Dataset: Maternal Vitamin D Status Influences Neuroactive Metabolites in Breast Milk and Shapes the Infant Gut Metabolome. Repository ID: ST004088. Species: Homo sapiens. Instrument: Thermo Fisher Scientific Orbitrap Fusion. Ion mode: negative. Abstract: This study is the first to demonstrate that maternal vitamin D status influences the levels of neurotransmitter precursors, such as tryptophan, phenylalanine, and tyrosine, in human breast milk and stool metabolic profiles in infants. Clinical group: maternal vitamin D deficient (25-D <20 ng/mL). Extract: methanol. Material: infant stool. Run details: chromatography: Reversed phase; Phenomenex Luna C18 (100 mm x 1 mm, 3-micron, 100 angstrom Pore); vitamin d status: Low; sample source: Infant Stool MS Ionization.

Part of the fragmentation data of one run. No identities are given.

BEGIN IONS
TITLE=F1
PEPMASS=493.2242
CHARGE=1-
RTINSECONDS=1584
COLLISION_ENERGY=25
202.0433 6
202.0788 100
202.1010 10
202.1078 6
202.8856 3
493.2258 10
END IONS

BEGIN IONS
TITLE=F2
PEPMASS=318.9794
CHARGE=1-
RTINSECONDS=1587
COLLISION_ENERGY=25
118.9923 44
168.9893 100
202.0788 56
202.1011 7
202.1078 3
318.9797 78
END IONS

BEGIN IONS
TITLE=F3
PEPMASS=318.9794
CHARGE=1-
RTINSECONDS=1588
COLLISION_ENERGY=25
118.9923 37
168.9893 100
169.9927 5
202.0788 81
202.1009 9
202.1075 4
318.9798 79
END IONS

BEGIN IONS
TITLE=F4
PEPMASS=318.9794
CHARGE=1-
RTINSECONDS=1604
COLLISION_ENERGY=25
118.9924 36
168.9893 100
202.0498 4
202.0788 43
202.1013 4
318.9796 88
END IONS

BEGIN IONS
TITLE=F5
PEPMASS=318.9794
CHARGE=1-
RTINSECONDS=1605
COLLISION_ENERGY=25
118.9923 36
168.9893 100
169.9928 5
202.0788 65
202.1010 7
202.1138 3
318.9798 64
END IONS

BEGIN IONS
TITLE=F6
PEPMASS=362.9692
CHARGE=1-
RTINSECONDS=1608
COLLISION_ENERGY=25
118.9923 22
168.9893 66
169.9928 3
201.0712 2
202.0788 100
202.1010 11
202.1074 5
202.1139 3
318.9797 61
319.9837 3
END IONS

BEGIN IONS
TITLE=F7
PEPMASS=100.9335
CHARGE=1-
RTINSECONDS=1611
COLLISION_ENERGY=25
68.9203 5
78.0993 5
83.9305 7
100.9333 100
END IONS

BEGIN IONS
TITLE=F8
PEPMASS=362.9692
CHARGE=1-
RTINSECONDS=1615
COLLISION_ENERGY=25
118.9923 19
168.9893 68
169.9929 3
202.0788 100
202.1009 10
202.1080 5
202.1135 4
202.8871 3
318.9797 61
319.9834 6
END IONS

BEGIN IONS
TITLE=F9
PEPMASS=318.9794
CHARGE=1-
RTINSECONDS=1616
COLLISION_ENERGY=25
118.9923 40
168.9893 100
202.0382 2
202.0788 47
202.1012 5
202.1072 2
318.9797 83
END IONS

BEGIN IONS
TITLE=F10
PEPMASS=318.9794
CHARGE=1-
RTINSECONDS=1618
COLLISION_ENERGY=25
118.9923 36
168.9893 100
169.9926 6
202.0788 68
202.1009 7
202.1075 4
202.8874 2
318.9798 57
END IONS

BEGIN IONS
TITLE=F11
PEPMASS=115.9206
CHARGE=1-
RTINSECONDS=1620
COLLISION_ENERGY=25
82.9074 4
97.9310 4
99.9255 60
115.9204 100
END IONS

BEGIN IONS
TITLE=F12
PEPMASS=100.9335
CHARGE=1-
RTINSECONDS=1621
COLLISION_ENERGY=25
51.5700 5
62.8393 5
70.5111 5
73.7051 5
75.3967 5
78.3303 5
83.9305 20
84.5558 4
93.3899 4
100.9333 100
END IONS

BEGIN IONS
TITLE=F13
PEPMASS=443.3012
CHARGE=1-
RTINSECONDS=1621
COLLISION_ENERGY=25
75.0084 4
85.0291 4
113.0241 3
202.0501 9
202.0788 100
202.1012 11
202.1075 3
202.1137 3
202.8873 2
END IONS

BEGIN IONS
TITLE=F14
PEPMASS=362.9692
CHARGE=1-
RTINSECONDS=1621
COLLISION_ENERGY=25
118.9923 21
168.9893 67
169.9927 4
202.0389 2
202.0431 3
202.0788 100
202.1012 13
202.1074 5
318.9797 61
319.9828 5
END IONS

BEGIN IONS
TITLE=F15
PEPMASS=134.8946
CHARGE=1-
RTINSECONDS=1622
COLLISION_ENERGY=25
58.1320 9
63.6192 8
65.7472 9
66.2788 9
70.4960 8
70.8678 9
116.9210 8
133.1937 8
134.8944 100
END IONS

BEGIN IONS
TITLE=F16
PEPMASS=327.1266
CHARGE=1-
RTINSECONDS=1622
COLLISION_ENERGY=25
116.9281 4
202.0387 2
202.0430 3
202.0788 100
202.1011 10
202.1074 5
202.8871 3
327.1266 3
END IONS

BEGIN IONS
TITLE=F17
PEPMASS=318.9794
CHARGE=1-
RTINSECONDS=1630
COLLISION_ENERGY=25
118.9923 39
168.9893 100
169.9927 2
202.0788 41
202.1009 4
202.1077 2
318.9798 54
END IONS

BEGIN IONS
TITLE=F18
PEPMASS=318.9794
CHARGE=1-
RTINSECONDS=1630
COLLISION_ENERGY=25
118.9923 46
168.9893 100
169.9927 6
202.0788 82
202.1010 10
202.1080 4
318.9798 63
END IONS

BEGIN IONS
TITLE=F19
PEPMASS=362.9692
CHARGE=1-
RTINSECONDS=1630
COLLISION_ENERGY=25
118.9923 21
168.9893 72
202.0788 100
202.1010 11
202.1075 7
202.1196 2
202.8885 3
318.9797 65
319.9827 2
END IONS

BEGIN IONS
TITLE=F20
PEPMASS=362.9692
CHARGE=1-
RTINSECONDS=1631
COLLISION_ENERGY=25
118.9924 19
168.9893 60
202.0443 5
202.0502 4
202.0788 100
202.1011 12
202.1074 6
202.8885 3
318.9798 57
319.9833 5
END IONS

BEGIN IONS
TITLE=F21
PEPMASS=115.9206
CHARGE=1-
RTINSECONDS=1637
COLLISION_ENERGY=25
53.9752 4
97.9310 5
99.9255 55
115.9204 100
END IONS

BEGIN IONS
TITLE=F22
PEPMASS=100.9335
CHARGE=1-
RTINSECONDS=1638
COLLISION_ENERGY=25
83.9305 7
96.0220 6
100.9333 100
END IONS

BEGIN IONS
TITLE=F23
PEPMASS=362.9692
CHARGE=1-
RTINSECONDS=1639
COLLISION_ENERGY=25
118.9923 30
168.9893 84
202.0788 100
202.1010 11
202.1075 6
202.8873 2
318.9797 61
319.9835 6
END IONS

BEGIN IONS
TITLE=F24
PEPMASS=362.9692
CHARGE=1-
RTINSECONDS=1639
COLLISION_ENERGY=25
118.9923 22
168.9893 75
169.9924 5
202.0444 4
202.0788 100
202.1009 11
202.1073 5
202.8885 3
318.9797 65
319.9836 6
END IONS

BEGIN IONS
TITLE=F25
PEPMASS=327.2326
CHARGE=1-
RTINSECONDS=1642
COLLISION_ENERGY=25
202.0499 9
202.0788 100
202.1012 10
202.1140 3
202.8873 3
END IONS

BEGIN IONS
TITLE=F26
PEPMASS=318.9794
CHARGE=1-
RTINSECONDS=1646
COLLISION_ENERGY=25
118.9923 38
168.9893 100
169.9927 5
202.0788 63
202.1007 7
202.1075 3
318.9797 65
END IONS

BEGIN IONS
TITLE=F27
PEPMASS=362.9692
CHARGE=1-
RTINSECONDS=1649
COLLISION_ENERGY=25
118.9923 31
168.9893 84
202.0497 7
202.0788 100
202.1008 10
202.1074 5
202.1146 4
318.9581 3
318.9798 99
319.9838 5
END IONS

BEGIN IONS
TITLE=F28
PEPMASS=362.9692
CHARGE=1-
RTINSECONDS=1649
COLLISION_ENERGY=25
118.9923 19
168.9893 55
169.9930 2
202.0500 9
202.0788 100
202.1010 12
202.1075 3
202.1139 4
318.9797 47
319.9830 4
END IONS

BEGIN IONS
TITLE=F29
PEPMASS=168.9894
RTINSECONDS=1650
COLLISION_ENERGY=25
53.9884 5
85.9894 4
146.9847 5
165.9770 4
168.9893 100
END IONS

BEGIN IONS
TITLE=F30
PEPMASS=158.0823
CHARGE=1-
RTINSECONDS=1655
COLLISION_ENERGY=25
54.3473 32
55.3681 33
58.1223 31
66.3722 29
83.3081 33
105.9643 32
118.4350 38
121.4683 36
141.6858 35
158.0822 100
END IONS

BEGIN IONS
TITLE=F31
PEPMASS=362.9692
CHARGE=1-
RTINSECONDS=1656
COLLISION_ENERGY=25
118.9923 24
168.9893 82
202.0435 6
202.0788 100
202.1010 11
202.1077 6
202.1197 2
318.9574 2
318.9797 76
319.9835 3
END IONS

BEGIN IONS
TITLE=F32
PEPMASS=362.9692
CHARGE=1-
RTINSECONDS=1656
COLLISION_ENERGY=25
118.9924 20
150.9355 2
168.9893 54
169.9925 3
202.0788 100
202.1012 12
202.1075 6
202.8877 4
318.9797 58
319.9833 4
END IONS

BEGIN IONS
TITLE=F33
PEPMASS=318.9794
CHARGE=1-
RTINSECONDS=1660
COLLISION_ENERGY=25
118.9923 39
168.9893 100
169.9926 2
202.0788 34
202.1012 4
202.1074 2
318.9798 68
END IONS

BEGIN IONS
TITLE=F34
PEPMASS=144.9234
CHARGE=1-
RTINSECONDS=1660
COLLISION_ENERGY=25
100.9333 100
107.0888 6
115.9204 12
END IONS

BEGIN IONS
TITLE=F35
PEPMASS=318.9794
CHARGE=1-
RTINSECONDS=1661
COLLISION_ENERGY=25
118.9923 42
168.9893 100
169.9927 5
202.0788 72
202.1012 8
202.1074 4
202.1135 3
318.9798 58
END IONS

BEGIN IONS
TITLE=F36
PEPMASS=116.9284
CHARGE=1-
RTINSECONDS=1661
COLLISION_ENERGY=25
70.9441 2
73.0291 8
98.0040 1
99.9255 55
100.9256 3
116.9282 100
END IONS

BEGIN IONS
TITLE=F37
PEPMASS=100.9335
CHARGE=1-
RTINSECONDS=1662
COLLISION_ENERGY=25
55.6924 4
57.5818 4
67.3465 4
73.7341 4
81.3107 4
83.9305 12
85.4702 4
88.4629 4
100.9333 100
END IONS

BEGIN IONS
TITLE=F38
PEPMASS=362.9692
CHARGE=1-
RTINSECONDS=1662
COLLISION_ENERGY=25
118.9923 24
168.9893 82
202.0788 100
202.1009 11
202.1075 6
202.1202 2
202.8879 3
318.9798 67
319.9828 2
END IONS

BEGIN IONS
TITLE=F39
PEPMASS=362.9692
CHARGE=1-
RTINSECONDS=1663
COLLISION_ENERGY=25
118.9923 17
168.9893 61
169.9929 3
202.0443 4
202.0788 100
202.1010 12
202.1074 6
202.8865 3
318.9797 59
319.9835 5
END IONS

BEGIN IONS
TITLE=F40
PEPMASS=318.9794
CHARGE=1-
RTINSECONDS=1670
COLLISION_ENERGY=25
118.9923 41
168.9893 100
169.9926 6
202.0788 51
202.1013 6
202.1074 3
202.1137 2
318.9798 54
END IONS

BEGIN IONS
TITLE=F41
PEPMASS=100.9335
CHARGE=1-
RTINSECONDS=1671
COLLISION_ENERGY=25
53.0027 5
69.0555 5
83.9306 12
92.8989 5
100.9333 100
END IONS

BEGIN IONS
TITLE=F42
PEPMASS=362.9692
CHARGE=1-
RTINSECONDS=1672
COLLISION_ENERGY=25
118.9924 19
168.9894 67
169.9925 2
202.0434 7
202.0788 100
202.1011 8
202.1078 6
318.9795 61
319.0009 2
319.9824 4
END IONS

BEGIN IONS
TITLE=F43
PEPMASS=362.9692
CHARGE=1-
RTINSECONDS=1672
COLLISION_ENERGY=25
118.9924 20
168.9893 60
169.9930 3
202.0438 6
202.0788 100
202.1012 10
202.1075 7
202.1198 3
318.9797 56
319.9838 4
END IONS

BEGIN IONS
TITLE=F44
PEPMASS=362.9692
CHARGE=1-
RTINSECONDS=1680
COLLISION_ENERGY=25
118.9924 31
168.9893 100
169.9927 2
202.0788 86
202.1011 10
202.1074 4
202.1142 2
202.8869 3
318.9798 96
319.9829 5
END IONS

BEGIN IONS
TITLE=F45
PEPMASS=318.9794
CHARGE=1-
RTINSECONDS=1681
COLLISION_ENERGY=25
118.9923 40
168.9893 100
202.0788 26
202.1008 3
318.9797 63
END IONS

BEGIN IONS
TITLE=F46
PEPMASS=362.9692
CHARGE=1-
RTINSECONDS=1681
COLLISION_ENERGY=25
118.9923 21
150.9355 2
168.9893 66
169.9925 3
202.0788 100
202.1011 12
202.1074 5
202.1138 3
318.9798 54
319.9834 6
END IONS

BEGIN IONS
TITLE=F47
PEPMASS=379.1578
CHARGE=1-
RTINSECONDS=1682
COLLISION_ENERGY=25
84.9384 5
99.9255 9
100.9333 9
116.9282 24
202.0437 7
202.0788 100
202.1011 10
202.1077 5
202.8881 2
379.1586 30
END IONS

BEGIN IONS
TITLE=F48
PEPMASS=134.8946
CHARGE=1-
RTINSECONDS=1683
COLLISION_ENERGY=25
52.4603 4
56.3529 4
69.2850 4
74.4242 4
86.6700 4
127.8311 4
134.8945 100
END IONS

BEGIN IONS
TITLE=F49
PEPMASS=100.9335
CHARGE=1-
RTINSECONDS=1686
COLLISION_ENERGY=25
60.9127 4
83.9305 11
100.9333 100
END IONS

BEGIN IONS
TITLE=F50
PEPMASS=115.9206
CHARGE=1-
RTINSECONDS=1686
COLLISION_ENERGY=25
69.9420 4
97.9310 5
99.9255 69
115.9204 100
END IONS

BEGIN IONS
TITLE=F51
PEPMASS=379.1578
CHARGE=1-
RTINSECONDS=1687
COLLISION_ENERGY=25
99.9256 3
116.9282 7
202.0435 7
202.0788 100
202.1012 11
202.1074 4
202.8877 4
379.1588 8
END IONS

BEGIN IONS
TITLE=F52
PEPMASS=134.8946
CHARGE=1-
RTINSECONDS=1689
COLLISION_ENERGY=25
99.9254 8
116.9207 3
134.8944 100
END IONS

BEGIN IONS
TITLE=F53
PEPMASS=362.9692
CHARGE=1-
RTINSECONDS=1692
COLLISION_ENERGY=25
118.9923 36
168.9893 100
169.9927 2
202.0788 84
202.1011 10
202.1073 4
202.1147 2
318.9797 52
319.9823 2
END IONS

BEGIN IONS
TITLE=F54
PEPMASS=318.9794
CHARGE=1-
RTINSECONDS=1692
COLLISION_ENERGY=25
118.9923 37
168.9893 100
202.0788 33
202.1013 4
318.9797 76
END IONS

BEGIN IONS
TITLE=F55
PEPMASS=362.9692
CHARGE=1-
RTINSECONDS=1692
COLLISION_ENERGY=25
118.9923 22
168.9893 64
169.9931 2
202.0788 100
202.1012 12
202.1075 5
202.1126 2
202.8871 4
318.9798 65
319.9831 7
END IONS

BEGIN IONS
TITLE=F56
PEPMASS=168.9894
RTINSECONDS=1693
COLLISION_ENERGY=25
52.1054 4
53.1760 4
71.7123 4
77.4897 4
109.4705 5
126.9777 5
147.3795 4
168.9893 100
END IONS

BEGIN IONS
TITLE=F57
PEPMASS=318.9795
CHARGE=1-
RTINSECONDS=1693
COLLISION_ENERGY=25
118.9923 36
168.9893 100
169.9927 5
202.0788 46
202.1010 5
202.1076 2
318.9798 48
END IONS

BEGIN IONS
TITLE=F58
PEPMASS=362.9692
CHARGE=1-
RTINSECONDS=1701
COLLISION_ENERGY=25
118.9923 22
168.9893 71
169.9926 2
202.0788 73
202.1012 8
202.1074 3
202.8874 3
318.9798 100
319.9829 5
END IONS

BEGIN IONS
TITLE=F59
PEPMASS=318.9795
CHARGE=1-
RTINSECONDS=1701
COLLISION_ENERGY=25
118.9923 35
168.9893 100
202.0788 34
202.1009 4
202.1074 2
318.9798 85
END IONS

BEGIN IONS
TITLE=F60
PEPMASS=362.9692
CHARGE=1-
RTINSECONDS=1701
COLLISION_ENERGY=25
118.9924 26
168.9893 76
169.9927 3
202.0788 100
202.0960 14
202.1010 10
202.1075 5
202.1138 4
202.8871 4
318.9797 42
END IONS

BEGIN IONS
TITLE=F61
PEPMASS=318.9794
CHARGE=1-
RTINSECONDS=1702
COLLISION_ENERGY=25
118.9923 43
168.9893 100
169.9927 5
202.0788 56
202.1012 7
202.1075 3
318.9797 69
END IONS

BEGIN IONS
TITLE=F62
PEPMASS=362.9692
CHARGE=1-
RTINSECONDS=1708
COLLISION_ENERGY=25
118.9923 34
168.9893 94
169.9925 3
202.0388 3
202.0788 100
202.1008 10
202.1075 6
202.1135 4
318.9798 88
319.9832 4
END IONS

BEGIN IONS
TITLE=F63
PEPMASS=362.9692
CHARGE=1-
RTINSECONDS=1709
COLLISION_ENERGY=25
118.9923 30
168.9893 85
169.9925 4
202.0432 4
202.0788 100
202.1010 12
202.1076 6
318.9798 88
319.0019 2
319.9831 9
END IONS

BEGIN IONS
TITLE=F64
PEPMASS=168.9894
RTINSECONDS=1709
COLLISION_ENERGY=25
62.8835 3
95.4299 4
107.0919 4
118.7948 4
119.2018 4
168.9893 100
END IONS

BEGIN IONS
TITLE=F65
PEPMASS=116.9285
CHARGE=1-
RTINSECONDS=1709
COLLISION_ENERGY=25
68.9359 2
73.0290 12
79.0840 2
92.9128 2
99.9255 62
100.9258 3
116.9282 100
END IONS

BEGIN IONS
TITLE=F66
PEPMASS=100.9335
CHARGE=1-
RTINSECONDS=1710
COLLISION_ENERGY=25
69.9966 5
71.0651 4
83.9305 14
100.9333 100
END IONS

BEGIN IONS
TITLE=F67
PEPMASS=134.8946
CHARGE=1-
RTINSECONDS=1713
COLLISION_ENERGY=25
58.0840 3
67.0461 4
99.9251 4
116.9205 6
117.9192 4
127.1212 4
134.8944 100
END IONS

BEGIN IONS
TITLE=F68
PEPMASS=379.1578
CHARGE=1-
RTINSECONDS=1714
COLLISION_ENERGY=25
84.9384 3
99.9256 3
100.9335 3
116.9282 8
201.0711 3
202.0788 100
202.1010 9
202.1080 4
202.1126 2
379.1588 6
END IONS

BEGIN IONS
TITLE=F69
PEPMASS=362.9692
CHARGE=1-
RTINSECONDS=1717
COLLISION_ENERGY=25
118.9923 35
168.9893 100
169.9930 3
202.0788 99
202.1012 12
202.1075 5
202.1129 2
318.9576 2
318.9798 95
319.9833 4
END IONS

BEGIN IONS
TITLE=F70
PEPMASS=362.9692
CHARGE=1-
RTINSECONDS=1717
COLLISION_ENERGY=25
118.9923 18
168.9893 70
169.9928 3
202.0387 3
202.0788 100
202.1010 10
202.1076 5
202.8871 3
318.9798 88
319.9831 7
END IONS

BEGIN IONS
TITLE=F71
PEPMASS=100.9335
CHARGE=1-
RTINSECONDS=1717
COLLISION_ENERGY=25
59.5547 4
83.9306 9
91.3788 4
100.9333 100
END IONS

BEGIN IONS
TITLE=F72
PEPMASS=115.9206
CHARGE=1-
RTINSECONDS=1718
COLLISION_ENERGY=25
78.2798 3
90.6933 3
91.8480 3
99.9255 42
115.9204 100
END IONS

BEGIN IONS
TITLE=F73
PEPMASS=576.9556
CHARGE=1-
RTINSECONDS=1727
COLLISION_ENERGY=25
168.9894 6
202.0381 3
202.0788 100
202.1012 9
202.1075 4
202.1136 4
202.8885 2
212.9790 4
318.9800 8
362.9696 2
END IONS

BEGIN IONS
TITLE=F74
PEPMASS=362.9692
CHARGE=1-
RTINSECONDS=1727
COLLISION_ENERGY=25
118.9923 24
168.9893 78
202.0788 61
202.1010 7
202.1075 3
202.1135 2
318.9798 100
319.9829 7
END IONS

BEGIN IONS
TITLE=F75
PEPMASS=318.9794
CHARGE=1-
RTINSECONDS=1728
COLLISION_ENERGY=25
118.9923 44
168.9893 100
202.0788 24
202.1010 3
318.9797 69
END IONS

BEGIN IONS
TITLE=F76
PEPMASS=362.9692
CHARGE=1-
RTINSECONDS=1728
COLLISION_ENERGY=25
118.9924 32
168.9893 83
169.9926 3
202.0788 100
202.1011 11
202.1075 6
202.1139 2
318.9798 51
319.9828 3
END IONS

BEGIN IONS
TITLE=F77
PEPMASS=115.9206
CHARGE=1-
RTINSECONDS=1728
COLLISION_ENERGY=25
62.5949 3
87.8588 3
95.3709 3
97.9312 4
99.9255 59
115.9204 100
END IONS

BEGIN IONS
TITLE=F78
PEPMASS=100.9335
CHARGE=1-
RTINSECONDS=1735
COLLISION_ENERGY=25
62.0260 2
62.9159 3
83.9304 8
100.9333 100
END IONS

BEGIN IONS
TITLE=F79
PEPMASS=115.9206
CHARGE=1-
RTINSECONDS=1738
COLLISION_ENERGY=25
56.0618 3
79.0716 2
99.9255 67
115.9204 100
END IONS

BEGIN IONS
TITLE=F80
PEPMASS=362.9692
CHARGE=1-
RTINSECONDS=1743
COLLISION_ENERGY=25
118.9923 28
168.9893 100
169.9928 4
202.0788 98
202.0959 13
202.1007 10
202.1075 5
202.1139 3
318.9797 88
319.9830 9
END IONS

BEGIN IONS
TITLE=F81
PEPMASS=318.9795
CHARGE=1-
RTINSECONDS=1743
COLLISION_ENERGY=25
118.9923 36
168.9893 100
169.9927 6
202.0788 38
202.1012 5
318.9797 59
END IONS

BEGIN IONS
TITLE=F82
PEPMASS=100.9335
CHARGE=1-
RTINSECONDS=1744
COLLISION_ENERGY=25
52.9977 4
83.9305 10
100.9333 100
END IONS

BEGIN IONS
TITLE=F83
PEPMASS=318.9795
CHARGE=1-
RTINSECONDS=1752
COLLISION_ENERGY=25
118.9923 33
168.9893 100
202.0788 24
202.1011 3
318.9797 73
END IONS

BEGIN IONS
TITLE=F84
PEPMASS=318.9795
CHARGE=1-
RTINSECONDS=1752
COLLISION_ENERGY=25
118.9923 39
168.9893 100
169.9927 5
202.0389 2
202.0788 47
202.1012 5
202.1074 3
318.9798 82
END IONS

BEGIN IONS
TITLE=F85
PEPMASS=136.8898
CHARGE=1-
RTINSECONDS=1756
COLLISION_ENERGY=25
53.0849 7
58.2164 6
71.2320 6
103.4726 7
132.6152 7
136.8916 100
END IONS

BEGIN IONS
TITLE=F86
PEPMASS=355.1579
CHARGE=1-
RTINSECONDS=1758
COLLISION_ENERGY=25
84.9384 6
99.9256 4
100.9333 12
116.9283 47
117.9284 3
202.0788 45
202.1010 5
293.1581 4
311.1685 12
355.1581 100
END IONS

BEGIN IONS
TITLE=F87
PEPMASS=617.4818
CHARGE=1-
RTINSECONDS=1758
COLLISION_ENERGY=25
202.0502 7
202.0788 100
202.1012 10
363.1845 26
364.1863 4
531.3727 34
532.3765 6
601.4506 36
602.4529 10
617.4815 8
END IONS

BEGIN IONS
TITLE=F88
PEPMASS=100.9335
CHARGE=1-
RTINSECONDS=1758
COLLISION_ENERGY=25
83.9305 12
89.9193 3
100.9333 100
END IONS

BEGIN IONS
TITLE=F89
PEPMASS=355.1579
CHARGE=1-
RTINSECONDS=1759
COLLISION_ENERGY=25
84.9384 16
99.9255 11
100.9333 21
116.9283 77
117.9284 11
202.0788 51
202.1010 6
293.1579 4
311.1685 8
355.1581 100
END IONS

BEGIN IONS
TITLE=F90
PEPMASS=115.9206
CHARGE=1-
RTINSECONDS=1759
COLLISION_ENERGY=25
73.0259 2
99.9255 43
115.9204 100
END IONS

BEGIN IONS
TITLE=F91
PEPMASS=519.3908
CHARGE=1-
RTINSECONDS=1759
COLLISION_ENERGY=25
202.0437 6
202.0788 100
202.1011 10
202.1077 5
202.8896 4
END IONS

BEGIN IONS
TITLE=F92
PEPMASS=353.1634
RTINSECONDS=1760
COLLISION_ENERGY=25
114.9338 6
202.0317 3
202.0433 6
202.0788 100
202.1010 9
202.1079 6
202.8881 4
353.1639 15
END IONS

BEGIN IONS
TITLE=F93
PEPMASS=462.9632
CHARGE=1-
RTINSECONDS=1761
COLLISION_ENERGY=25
202.0499 10
202.0788 100
202.1012 9
202.1142 4
202.8888 5
418.9728 3
END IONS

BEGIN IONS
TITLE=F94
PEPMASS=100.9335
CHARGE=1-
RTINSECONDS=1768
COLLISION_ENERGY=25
77.1013 3
83.9306 13
100.9333 100
END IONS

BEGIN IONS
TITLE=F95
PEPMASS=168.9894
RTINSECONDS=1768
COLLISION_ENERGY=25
51.9301 5
85.0969 6
89.0485 5
118.1499 6
168.9893 100
END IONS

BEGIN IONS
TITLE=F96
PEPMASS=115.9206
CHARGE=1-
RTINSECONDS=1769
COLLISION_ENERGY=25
61.0035 2
99.9255 44
115.9204 100
END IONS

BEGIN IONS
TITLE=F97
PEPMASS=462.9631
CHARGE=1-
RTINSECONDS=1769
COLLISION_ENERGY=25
168.9893 2
202.0382 3
202.0788 100
202.1011 10
202.1075 4
202.1136 3
202.8886 3
END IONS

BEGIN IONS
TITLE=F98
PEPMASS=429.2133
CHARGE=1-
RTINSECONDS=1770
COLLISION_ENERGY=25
202.0446 5
202.0496 7
202.0788 100
202.1012 10
202.1074 5
202.1146 2
202.8881 2
END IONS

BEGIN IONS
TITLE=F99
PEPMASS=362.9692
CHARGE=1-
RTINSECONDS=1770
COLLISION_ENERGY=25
118.9923 36
168.9893 100
169.9927 3
202.0788 64
202.1012 8
202.1074 3
202.1138 2
318.9797 93
319.9830 5
END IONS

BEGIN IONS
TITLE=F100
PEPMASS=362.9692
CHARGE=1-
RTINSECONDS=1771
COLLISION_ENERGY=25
118.9923 27
168.9893 74
202.0788 98
202.1013 11
202.1072 5
202.1138 4
202.8875 4
318.9798 100
319.0016 3
319.9830 9
END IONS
